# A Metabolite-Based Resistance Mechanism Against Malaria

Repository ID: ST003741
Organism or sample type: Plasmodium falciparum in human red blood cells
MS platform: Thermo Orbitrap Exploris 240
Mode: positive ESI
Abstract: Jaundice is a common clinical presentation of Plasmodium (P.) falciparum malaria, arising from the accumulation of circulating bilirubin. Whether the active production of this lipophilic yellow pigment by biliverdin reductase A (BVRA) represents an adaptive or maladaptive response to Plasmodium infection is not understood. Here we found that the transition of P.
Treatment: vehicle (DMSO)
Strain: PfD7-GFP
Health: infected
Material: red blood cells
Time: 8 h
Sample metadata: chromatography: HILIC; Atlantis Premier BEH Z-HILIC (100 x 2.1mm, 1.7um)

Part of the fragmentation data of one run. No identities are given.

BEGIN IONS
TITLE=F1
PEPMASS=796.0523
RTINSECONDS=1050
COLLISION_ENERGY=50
84.0806 528
86.0963 409
110.0713 999
120.0806 546
354.0609 369
438.0430 337
534.3285 408
735.1175 489
END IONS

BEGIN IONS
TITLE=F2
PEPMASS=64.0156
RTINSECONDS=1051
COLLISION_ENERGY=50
44.3705 894
59.7280 999
END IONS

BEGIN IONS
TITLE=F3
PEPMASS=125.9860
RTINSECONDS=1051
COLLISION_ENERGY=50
49.3080 788
108.0445 999
117.4727 886
END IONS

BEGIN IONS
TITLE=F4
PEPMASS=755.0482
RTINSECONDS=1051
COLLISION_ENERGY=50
105.4204 820
136.8700 822
239.9685 999
END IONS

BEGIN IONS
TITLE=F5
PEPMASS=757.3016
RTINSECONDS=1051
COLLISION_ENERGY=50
1562.2103 796
3673.8201 999
END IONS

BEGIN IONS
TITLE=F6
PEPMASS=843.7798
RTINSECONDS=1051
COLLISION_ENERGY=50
491.2668 999
670.5272 967
END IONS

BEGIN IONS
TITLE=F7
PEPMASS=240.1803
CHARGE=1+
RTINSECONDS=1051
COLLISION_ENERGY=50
84.3714 999
84.5962 912
141.8189 972
174.2639 943
END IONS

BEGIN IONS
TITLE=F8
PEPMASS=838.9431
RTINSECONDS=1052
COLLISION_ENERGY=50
89.2265 916
109.1998 904
115.8003 880
136.4349 853
139.0781 839
143.4006 943
151.5099 999
289.4952 875
374.6521 911
END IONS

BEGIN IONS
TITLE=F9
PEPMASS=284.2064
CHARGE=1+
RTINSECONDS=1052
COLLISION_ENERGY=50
78.7880 488
80.9240 500
94.3477 563
127.7855 490
228.4279 999
END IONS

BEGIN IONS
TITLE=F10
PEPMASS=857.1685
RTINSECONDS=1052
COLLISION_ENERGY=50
110.0715 999
120.0810 745
129.1021 915
178.0891 462
208.7623 396
413.2361 469
END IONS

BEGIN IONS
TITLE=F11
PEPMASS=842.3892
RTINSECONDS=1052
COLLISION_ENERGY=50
95.4023 97
110.0712 999
120.0809 322
129.1026 240
159.4082 108
166.6292 92
209.3637 88
211.2863 84
228.4265 167
358.5092 98
END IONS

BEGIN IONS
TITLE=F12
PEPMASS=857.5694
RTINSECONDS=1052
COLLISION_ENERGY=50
104.0530 480
110.0715 999
129.1024 788
178.2029 325
257.1886 302
346.6543 300
644.7311 393
845.2499 350
END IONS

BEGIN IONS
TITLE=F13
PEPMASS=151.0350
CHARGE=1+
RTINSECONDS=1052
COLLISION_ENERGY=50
45.0336 999
66.0852 303
68.9820 360
71.9638 366
82.0141 742
125.8362 352
128.0197 579
END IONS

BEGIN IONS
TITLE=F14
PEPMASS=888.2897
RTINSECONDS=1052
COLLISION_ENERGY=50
141.5706 994
242.8995 999
END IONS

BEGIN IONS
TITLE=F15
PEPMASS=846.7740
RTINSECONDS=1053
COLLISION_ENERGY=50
110.0713 999
129.1029 307
496.3715 285
833.6509 281
END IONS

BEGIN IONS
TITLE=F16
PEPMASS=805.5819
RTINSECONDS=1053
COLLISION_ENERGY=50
86.0961 443
98.0264 416
110.0713 999
124.1339 431
129.1024 554
787.7767 453
END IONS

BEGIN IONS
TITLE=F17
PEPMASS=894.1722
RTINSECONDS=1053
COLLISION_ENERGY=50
894.1772 812
1300.5126 838
2013.6434 788
2055.9404 932
4614.8643 946
5042.0063 999
END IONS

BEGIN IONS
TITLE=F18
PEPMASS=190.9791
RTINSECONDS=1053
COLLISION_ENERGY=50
47.5790 531
57.4120 546
58.8759 556
81.1060 494
105.9627 999
112.5898 543
115.5763 481
END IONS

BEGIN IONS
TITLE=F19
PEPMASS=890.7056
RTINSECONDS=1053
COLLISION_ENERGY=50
552.3111 487
553.3166 527
654.3485 589
655.3669 487
665.1177 418
688.0793 459
749.4499 644
767.4528 999
END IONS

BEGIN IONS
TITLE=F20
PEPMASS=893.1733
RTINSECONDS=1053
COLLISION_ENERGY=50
754.8847 999
END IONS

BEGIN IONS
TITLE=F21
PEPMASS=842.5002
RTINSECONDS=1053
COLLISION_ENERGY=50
95.1190 117
110.0714 999
120.0813 258
129.1027 325
280.1328 166
540.0801 137
END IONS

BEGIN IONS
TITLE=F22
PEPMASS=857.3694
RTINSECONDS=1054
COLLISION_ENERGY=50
588.6768 999
END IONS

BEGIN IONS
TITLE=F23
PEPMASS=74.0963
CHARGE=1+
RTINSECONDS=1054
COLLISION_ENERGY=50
46.0650 110
74.0963 999
END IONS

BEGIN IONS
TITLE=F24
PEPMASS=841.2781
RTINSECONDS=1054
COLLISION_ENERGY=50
436.7715 481
451.3135 488
654.3580 999
767.4366 966
808.4484 515
END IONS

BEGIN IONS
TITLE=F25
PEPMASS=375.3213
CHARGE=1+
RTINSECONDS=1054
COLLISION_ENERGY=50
54.6103 980
96.4557 980
318.1187 999
328.5488 922
END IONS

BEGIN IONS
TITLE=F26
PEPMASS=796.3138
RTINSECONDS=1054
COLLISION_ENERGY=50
84.0809 603
110.0713 999
186.8117 452
391.6803 496
END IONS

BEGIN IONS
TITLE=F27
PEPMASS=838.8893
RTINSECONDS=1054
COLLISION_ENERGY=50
94.3343 704
133.0796 747
228.4175 999
661.3597 902
END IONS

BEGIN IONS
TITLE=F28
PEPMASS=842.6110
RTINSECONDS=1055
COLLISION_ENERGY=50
89.0163 208
110.0707 999
120.0807 382
129.1018 359
END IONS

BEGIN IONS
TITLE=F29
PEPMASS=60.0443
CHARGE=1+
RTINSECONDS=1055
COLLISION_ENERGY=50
42.0337 23
43.0177 370
60.0443 999
END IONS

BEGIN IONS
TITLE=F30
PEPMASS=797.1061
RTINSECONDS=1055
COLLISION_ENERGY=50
420.7443 790
598.3738 999
736.0770 871
END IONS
